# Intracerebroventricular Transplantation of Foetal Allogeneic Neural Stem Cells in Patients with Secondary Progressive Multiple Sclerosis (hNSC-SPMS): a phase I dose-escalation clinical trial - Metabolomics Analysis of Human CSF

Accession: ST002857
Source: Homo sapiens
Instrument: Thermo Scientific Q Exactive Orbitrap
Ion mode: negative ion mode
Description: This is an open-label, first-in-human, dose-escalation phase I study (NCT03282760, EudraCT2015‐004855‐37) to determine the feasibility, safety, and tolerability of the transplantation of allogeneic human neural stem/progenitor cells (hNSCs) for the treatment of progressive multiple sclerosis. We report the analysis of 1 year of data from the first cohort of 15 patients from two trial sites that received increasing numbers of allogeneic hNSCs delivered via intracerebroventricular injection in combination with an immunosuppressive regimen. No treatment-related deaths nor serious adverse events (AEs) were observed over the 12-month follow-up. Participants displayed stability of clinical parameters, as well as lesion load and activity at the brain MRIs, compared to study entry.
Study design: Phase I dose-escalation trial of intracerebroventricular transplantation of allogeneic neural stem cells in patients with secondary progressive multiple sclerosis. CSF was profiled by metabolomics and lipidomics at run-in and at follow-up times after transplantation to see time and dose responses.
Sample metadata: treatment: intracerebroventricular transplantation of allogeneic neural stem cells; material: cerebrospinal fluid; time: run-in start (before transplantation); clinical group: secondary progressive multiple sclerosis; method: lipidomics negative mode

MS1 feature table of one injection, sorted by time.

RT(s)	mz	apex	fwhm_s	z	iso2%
69	150.0662	9.5e4	4	-	-
69	239.4442	9.2e4	4	-	-
69	181.0975	7.8e4	62	-	-
69	297.2438	2.4e4	59	-	-
69	214.1890	1.5e4	9	-	-
69	183.1021	1.3e4	34	-	-
69	164.0900	1.3e4	5	-	-
69	154.0610	1.1e4	4	-	-
70	143.0452	8.7e4	53	-	-
70	301.0056	3.9e4	7	-	-
70	194.9051	3.8e4	36	-	-
70	212.0748	2.1e4	5	-	-
70	154.0499	1.8e4	53	-	-
70	387.0264	1.1e4	2	-	-
70	148.0868	1.1e4	6	-	-
70	209.0929	2.4e4	60	-	-
70	277.1667	1.8e4	10	-	-
70	201.0774	1.6e4	3	-	-
70	135.0440	1.4e4	27	-	-
70	267.1358	1.3e4	2	-	-
70	186.1574	1.3e4	7	-	-
70	155.0605	8.5e3	6	-	-
71	137.0709	1.0e5	5	1	-
71	140.0705	6.5e4	2	-	-
71	273.1361	1.8e4	6	-	-
71	294.1825	1.8e4	8	-	-
71	176.0919	1.3e4	10	-	-
71	212.1404	1.3e4	8	-	-
71	134.0460	1.1e4	12	-	-
71	159.9382	7.7e3	6	-	-
71	251.1508	2.2e4	5	-	-
71	265.1557	1.9e4	17	-	-
71	231.1343	1.7e4	25	-	-
71	187.0976	1.4e4	8	-	-
71	447.0822	1.2e4	3	-	-
71	160.0871	1.2e4	5	-	-
72	158.9381	3.3e4	57	-	-
72	219.1135	2.8e4	55	-	-
72	272.1410	1.6e4	6	-	-
72	522.0833	1.4e4	9	-	-
72	138.0661	1.3e4	49	-	-
72	178.0867	1.3e4	4	-	-
72	313.1776	1.2e4	4	-	-
72	150.0743	1.1e4	9	-	-
72	151.0696	1.1e4	4	-	-
72	126.9037	8.9e3	6	-	-
72	197.1172	8.8e3	2	-	-
72	344.0387	2.6e4	21	-	-
72	259.1195	1.7e4	9	-	-
72	285.0266	1.6e4	4	-	-
72	372.0662	1.4e4	8	-	-
72	166.0613	1.2e4	7	-	-
72	212.1113	1.1e4	5	-	-
72	238.1445	1.1e4	5	-	-
72	241.1809	3.8e4	36	-	-
72	253.2171	2.6e4	60	-	-
72	200.1284	1.6e4	16	-	-
72	191.1281	1.3e4	15	-	-
72	179.1013	1.3e4	8	-	-
72	184.1081	1.2e4	11	-	-
72	202.1438	1.1e4	5	-	-
73	243.1354	1.3e4	4	-	-
73	174.9916	3.8e4	57	-	-
73	191.1182	1.6e4	12	-	-
73	296.1614	1.5e4	8	-	-
73	160.0507	1.2e4	10	-	-
73	189.9785	1.1e4	6	-	-
73	237.8710	9.9e3	2	-	-
74	150.0662	8.9e4	2	-	-
74	154.0863	6.2e4	58	-	-
74	182.0816	4.4e4	80	-	-
74	281.1873	1.8e4	13	-	-
74	192.1022	1.7e4	36	-	-
74	274.1566	1.6e4	7	-	-
74	195.0772	1.5e4	9	-	-
74	267.1356	1.4e4	5	-	-
74	160.9345	1.4e4	35	-	-
74	175.1332	1.1e4	17	-	-
74	233.1049	9.7e3	5	-	-
74	207.1240	9.6e3	5	-	-
74	286.1665	2.2e4	20	-	-
74	168.0658	1.8e4	59	-	-
74	174.0011	1.7e4	40	-	-
74	184.0095	1.5e4	11	-	-
74	188.0922	1.0e4	4	-	-
75	140.0705	7.4e4	4	-	-
75	285.1825	1.2e4	4	-	-
75	282.1827	1.1e4	2	-	-
75	133.0759	9.0e3	4	-	-
75	163.0867	7.7e4	11	-	-
75	157.0973	5.0e4	55	-	-
75	148.0757	4.1e4	15	-	-
75	200.9032	1.7e4	19	-	-
75	136.0504	1.4e4	7	-	-
75	195.1384	1.3e4	7	-	-
75	399.0400	1.2e4	4	-	-
75	226.1560	1.1e4	3	-	-
75	271.1661	1.1e4	3	-	-
75	154.1057	1.0e4	10	-	-
75	170.0715	8.8e3	4	-	-
75	217.0983	8.7e3	7	-	-
75	150.0662	9.4e4	6	-	-
75	212.1036	2.9e4	62	-	-
75	143.0814	1.5e4	5	-	-
75	188.0095	1.4e4	4	-	-
75	194.9813	1.2e4	6	-	-
75	209.0668	1.1e4	4	-	-
75	305.0313	9.5e3	4	-	-
76	137.0709	9.9e4	5	1	-
76	281.2491	1.8e4	16	-	-
76	226.1198	1.6e4	5	-	-
76	179.1182	1.2e4	50	-	-
76	146.9649	5.8e4	12	-	-
76	279.1718	2.0e4	9	-	-
76	194.0815	1.1e4	4	-	-
77	499.0901	2.2e4	11	-	-
77	201.3224	1.7e4	5	-	-
77	272.1506	1.5e4	5	-	-
77	178.0866	1.2e4	10	-	-
77	179.0704	1.2e4	4	-	-
77	145.0971	1.1e4	4	-	-
77	223.3795	1.2e5	2	-	-
77	177.1025	3.7e4	76	-	-
77	223.6809	2.6e4	3	-	-
77	227.1399	2.6e4	60	-	-
77	327.1928	1.4e4	3	-	-
77	162.0187	1.2e4	5	-	-
77	284.1696	1.1e4	7	-	-
77	142.0399	9.7e3	8	-	-
77	134.0460	9.5e3	2	-	-
77	189.0066	1.8e4	41	-	-
77	276.1714	1.7e4	7	-	-
77	245.1404	1.6e4	5	-	-
77	156.0558	1.5e4	9	-	-
77	141.0910	7.4e3	3	-	-
78	140.0705	7.0e4	2	-	-
78	220.9955	3.5e4	40	-	-
78	254.1509	2.1e4	7	-	-
78	320.1977	1.3e4	7	-	-
78	185.0819	1.1e4	8	-	-
78	197.1538	9.8e3	2	-	-
78	207.1134	6.5e4	111	-	-
78	202.9870	5.8e4	96	-	-
78	248.0794	5.5e4	16	-	-
78	162.8924	5.3e4	8	-	-
78	270.1463	2.4e4	60	-	-
78	269.0133	2.2e4	19	-	-
78	447.0814	1.4e4	5	-	-
78	183.1379	1.3e4	6	-	-
78	139.0752	1.0e4	3	-	-
79	137.0708	1.0e5	3	-	-
79	143.0451	5.7e4	2	-	-
79	201.0615	2.7e4	15	-	-
79	214.1444	2.2e4	23	-	-
79	524.1354	1.6e4	9	-	-
79	355.9986	1.5e4	4	-	-
79	160.0970	1.4e4	4	-	-
79	375.0423	1.3e4	16	-	-
79	168.0849	1.0e4	2	-	-
79	227.1651	2.8e4	15	-	-
79	135.0440	1.8e4	3	-	-
79	239.1641	1.6e4	7	-	-
79	179.1013	1.3e4	5	-	-
79	158.1256	1.0e4	4	-	-
79	447.1341	4.7e4	5	-	-
79	233.1293	2.2e4	37	-	-
79	225.1603	2.1e4	54	-	-
79	156.0656	2.0e4	10	-	-
79	209.0671	1.1e4	8	-	-
80	140.0705	8.0e4	5	-	-
80	157.0972	6.0e4	6	-	-
80	261.1356	2.3e4	6	-	-
80	194.1177	1.9e4	22	-	-
80	351.0343	1.6e4	3	-	-
80	152.1071	9.9e3	4	-	-
80	238.6715	1.0e5	2	-	-
80	146.9648	6.0e4	3	-	-
80	202.1077	1.6e4	11	-	-
80	141.0528	1.3e4	9	-	-
80	257.2393	1.2e4	8	-	-
81	253.1556	2.2e4	59	-	-
81	159.9746	1.6e4	8	-	-
81	134.0712	1.3e4	4	-	-
81	126.9037	1.2e4	11	-	-
81	147.0663	1.2e4	3	-	-
81	223.1330	5.2e4	5	-	-
81	264.1716	2.4e4	2	-	-
81	196.0973	2.3e4	45	-	-
81	224.6759	1.9e4	5	-	-
81	283.0492	1.7e4	8	-	-
81	149.0598	1.3e4	8	-	-
81	146.9648	7.1e4	10	-	-
81	210.1243	4.0e4	61	-	-
81	497.1674	3.0e4	15	-	-
81	255.0547	2.6e4	7	-	-
81	246.1249	2.5e4	9	-	-
81	231.1340	2.5e4	3	-	-
81	224.1283	2.3e4	5	-	-
81	279.1719	2.2e4	4	-	-
81	242.1396	1.8e4	9	-	-
81	200.1731	1.7e4	13	-	-
81	179.0701	1.2e4	4	-	-
81	400.9984	9.2e3	4	-	-
82	215.0092	3.6e4	35	-	-
82	244.9977	2.5e4	3	-	-
82	301.1442	1.9e4	11	-	-
82	227.9862	1.6e4	3	-	-
82	400.9449	1.5e4	3	-	-
82	174.9537	1.0e4	4	-	-
82	163.0867	8.2e4	7	-	-
82	226.9868	7.9e4	6	-	-
82	343.0372	6.8e4	83	-	-
82	377.0582	5.4e4	4	-	-
82	210.1128	2.3e4	9	-	-
82	399.0402	2.2e4	5	-	-
82	499.0901	2.1e4	4	-	-
82	238.9690	2.0e4	14	-	-
82	225.7567	2.0e4	5	-	-
82	208.9760	1.4e4	5	-	-
82	189.1239	1.2e4	5	-	-
82	138.0742	8.5e3	3	-	-
83	149.0709	8.3e4	6	-	-
83	153.1022	7.5e4	5	-	-
83	211.1333	3.2e4	10	-	-
83	201.9035	1.8e4	5	-	-
83	136.0504	1.6e4	8	-	-
83	202.9029	1.4e4	3	-	-
83	185.1286	1.4e4	6	-	-
83	168.0768	1.4e4	5	-	-
83	154.9462	1.0e4	4	-	-
83	170.0926	9.8e3	4	-	-
83	145.0508	9.6e3	4	-	-
83	133.0760	8.1e3	4	-	-
83	202.0289	5.2e4	4	-	-
83	204.0259	3.3e4	38	-	-
83	525.2495	2.3e4	6	-	-
83	168.0018	1.7e4	21	-	-
83	292.1669	1.7e4	3	-	-
83	171.0767	1.4e4	57	-	-
83	329.0214	1.3e4	3	-	-
84	239.4447	1.2e5	2	-	-
84	158.9745	1.1e5	24	-	-
84	238.6717	9.4e4	2	-	-
84	224.6709	3.4e4	11	-	-
84	305.0314	2.0e4	2	-	-
84	267.1358	1.7e4	3	-	-
84	194.0815	1.7e4	5	-	-
84	136.0393	8.5e3	2	-	-
84	239.1400	3.2e4	60	-	-
84	156.1020	1.7e4	57	-	-
84	235.9785	1.6e4	8	-	-
84	179.1179	1.5e4	5	-	-
84	140.0705	7.3e4	3	-	-
84	167.1179	1.5e4	10	-	-
84	129.0545	1.2e4	8	-	-
85	144.1019	1.6e4	30	-	-
85	139.0752	8.3e3	2	-	-
85	595.1214	1.8e4	16	-	-
86	138.0549	3.3e4	81	-	-
86	150.0115	3.1e4	8	-	-
86	177.0662	2.1e4	8	-	-
86	261.0418	1.1e5	5	-	-
86	238.6774	1.0e5	5	-	-
86	236.9919	8.4e4	93	-	-
86	224.3781	7.6e4	7	-	-
86	372.0662	7.1e4	4	-	-
86	203.0288	5.0e4	2	-	-
86	168.0186	2.6e4	6	-	-
87	335.5707	1.1e5	6	-	-
87	209.0303	9.7e4	7	-	-
87	143.0451	9.2e4	3	-	-
87	221.0485	8.4e4	6	-	-
87	242.0385	7.6e4	7	-	-
87	459.2028	3.0e4	5	-	-
87	422.8507	2.3e4	6	-	-
87	145.0758	2.2e4	10	-	-
87	400.9450	2.2e4	5	-	-
87	126.0548	1.6e4	9	-	-
87	218.0061	9.9e4	94	-	-
87	206.9961	9.7e4	5	-	-
87	283.0856	9.5e4	7	-	-
87	153.1023	8.5e4	52	-	-
87	195.1134	7.5e4	112	-	-
87	151.0053	7.1e4	18	-	-
87	243.0355	6.2e4	5	-	-
87	225.3772	5.6e4	10	-	-
87	223.6768	5.5e4	7	-	-
87	193.0977	5.1e4	96	-	-
87	186.1125	4.3e4	3	-	-
87	192.9806	3.6e4	6	-	-
87	236.9770	2.9e4	16	-	-
87	133.0395	2.5e4	4	-	-
87	142.0862	1.7e4	28	-	-
87	152.9670	1.5e4	3	-	-
88	148.0757	6.9e4	5	-	-
88	197.1291	4.8e4	66	-	-
88	284.1620	4.3e4	7	-	-
88	355.9986	3.9e4	5	-	-
88	175.0869	3.5e4	6	-	-
88	430.6861	3.5e4	6	-	-
88	300.0441	3.3e4	11	-	-
88	171.1131	3.2e4	38	-	-
88	196.1080	2.4e4	5	-	-
88	232.1093	2.6e4	5	-	-
88	181.0975	7.4e4	65	-	-
88	152.0818	2.4e4	30	-	-
88	194.1176	1.9e4	5	-	-
89	475.2244	5.1e4	5	-	-
89	227.0038	4.6e4	19	-	-
89	220.1091	3.1e4	15	-	-
89	194.9050	3.0e4	12	-	-
89	217.1088	2.4e4	7	-	-
89	159.0666	1.6e4	8	-	-
89	137.0708	9.7e4	4	-	-
89	189.0063	2.0e4	4	-	-
89	131.0602	1.6e4	32	-	-
89	127.0500	1.3e4	30	-	-
89	128.0339	1.0e4	4	-	-
90	169.0974	6.9e4	52	-	-
90	161.0711	4.2e4	81	-	-
90	157.0347	4.1e4	61	-	-
90	203.0930	2.3e4	19	-	-
90	189.1024	2.3e4	31	-	-
90	219.0073	2.3e4	9	-	-
90	191.0930	2.2e4	5	-	-
90	143.9902	1.2e4	6	-	-
90	139.0501	1.1e4	8	-	-
90	150.0662	9.1e4	4	-	-
90	185.1176	4.0e4	43	-	-
90	239.1402	3.7e4	5	-	-
90	238.1555	2.8e4	5	-	-
90	242.1395	2.2e4	4	-	-
90	595.1008	2.1e4	6	-	-
90	140.0818	1.4e4	18	-	-
90	174.0011	1.3e4	29	-	-
90	134.0348	1.3e4	8	-	-
91	202.0289	7.7e4	7	-	-
91	150.0118	2.8e4	13	-	-
91	141.0658	2.7e4	70	-	-
91	199.1083	2.0e4	11	-	-
91	168.0769	1.4e4	28	-	-
91	174.9537	1.3e4	3	-	-
91	146.0236	1.2e4	9	-	-
91	183.1021	1.7e4	4	-	-
91	145.0759	1.6e4	25	-	-
91	219.1248	1.5e4	12	-	-
91	165.1024	3.0e4	27	-	-
91	211.1333	2.9e4	15	-	-
91	189.0774	1.5e4	17	-	-
92	203.0289	6.1e4	48	-	-
92	255.1963	2.9e4	49	-	-
92	212.1035	2.6e4	38	-	-
92	227.1398	2.6e4	13	-	-
92	237.1241	2.3e4	18	-	-
92	264.1717	1.9e4	20	-	-
92	216.1138	1.6e4	27	-	-
92	306.1823	1.3e4	12	-	-
92	144.0555	1.3e4	20	-	-
92	151.0601	8.7e3	3	-	-
92	142.0497	8.5e3	4	-	-
92	241.1809	3.7e4	34	-	-
92	264.1353	1.9e4	5	-	-
92	180.1134	1.7e4	32	-	-
92	182.1178	1.3e4	27	-	-
92	237.1361	1.3e4	6	-	-
92	243.1250	1.3e4	9	-	-
92	146.0812	9.9e3	8	-	-
92	201.1030	9.3e3	3	-	-
93	223.1196	4.0e4	3	-	-
93	202.0980	3.2e4	52	-	-
93	184.0094	1.5e4	10	-	-
93	302.0812	1.1e4	2	-	-
93	152.9670	7.9e3	3	-	-
93	429.3008	2.8e4	4	-	-
93	235.1091	1.4e4	8	-	-
93	201.3224	1.0e4	2	-	-
93	245.1294	9.6e3	18	-	-
93	211.1703	9.1e3	3	-	-
93	324.1932	9.0e3	2	-	-
93	305.0228	7.9e3	6	-	-
93	172.1415	1.5e4	9	-	-
93	210.1326	1.1e4	5	-	-
94	250.1195	2.1e4	30	-	-
94	285.0267	1.3e4	7	-	-
94	218.1294	1.2e4	20	-	-
94	229.1093	1.8e4	38	-	-
94	361.0449	1.5e4	8	-	-
94	278.1512	1.5e4	25	-	-
94	333.1383	1.2e4	2	-	-
94	264.1820	9.3e3	6	-	-
94	158.1257	8.1e3	3	-	-
94	335.9755	8.1e3	3	-	-
95	302.0056	1.5e4	6	-	-
95	209.1541	1.2e4	4	-	-
95	272.1409	1.2e4	8	-	-
95	143.0814	1.2e4	3	-	-
95	194.0816	1.2e4	9	-	-
95	671.1001	9.9e3	9	-	-
95	263.1401	1.2e4	19	-	-
95	177.9674	1.1e4	18	-	-
